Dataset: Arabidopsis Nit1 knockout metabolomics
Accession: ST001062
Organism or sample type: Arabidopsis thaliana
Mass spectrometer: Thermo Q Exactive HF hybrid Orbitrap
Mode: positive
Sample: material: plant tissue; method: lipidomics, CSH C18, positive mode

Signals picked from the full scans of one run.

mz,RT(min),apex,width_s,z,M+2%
500.1773,0.45,6.0e5,1,-,-
151.0755,0.45,6.0e5,2,-,-
338.1235,0.45,5.9e5,1,-,-
305.2478,0.45,5.9e5,1,-,-
418.2074,0.45,5.8e5,2,-,-
397.1264,0.45,5.8e5,2,-,-
370.1217,0.45,5.6e5,2,-,-
210.0619,0.45,5.5e5,1,-,-
213.0906,0.45,5.5e5,2,-,-
328.1968,0.45,5.4e5,1,-,-
525.3634,0.45,5.3e5,1,-,-
363.1418,0.45,5.2e5,1,-,-
144.1748,0.45,5.1e5,2,-,-
133.0761,0.46,2.9e6,2,-,-
404.1917,0.46,2.8e6,2,1,-
409.1836,0.46,2.6e6,2,1,-
432.2594,0.46,2.1e6,2,1,-
595.2504,0.46,1.9e6,1,-,-
172.1333,0.46,1.9e6,2,-,-
538.1326,0.46,1.5e6,2,1,-
543.3146,0.46,1.2e6,2,-,-
813.2589,0.46,1.1e6,2,1,-
183.1017,0.46,8.3e5,3,-,-
180.1019,0.46,7.6e5,2,-,-
147.0554,0.46,7.3e5,2,-,-
351.1553,0.46,6.9e5,2,-,-
220.1368,0.46,6.7e5,2,-,-
393.1891,0.46,6.6e5,3,-,-
191.1103,0.46,6.5e5,2,-,-
166.0157,0.46,5.1e5,2,-,-
167.1068,0.46,5.1e5,3,-,-
336.1080,0.46,5.3e6,2,1,-
240.0819,0.46,2.4e6,2,1,-
146.0601,0.46,2.3e6,2,-,-
353.1347,0.46,1.6e6,2,-,-
289.2310,0.46,1.2e6,2,-,-
235.1806,0.46,1.2e6,2,-,-
138.1279,0.46,7.4e5,2,-,-
198.1490,0.46,7.0e5,3,-,-
217.9881,0.46,5.2e5,2,-,-
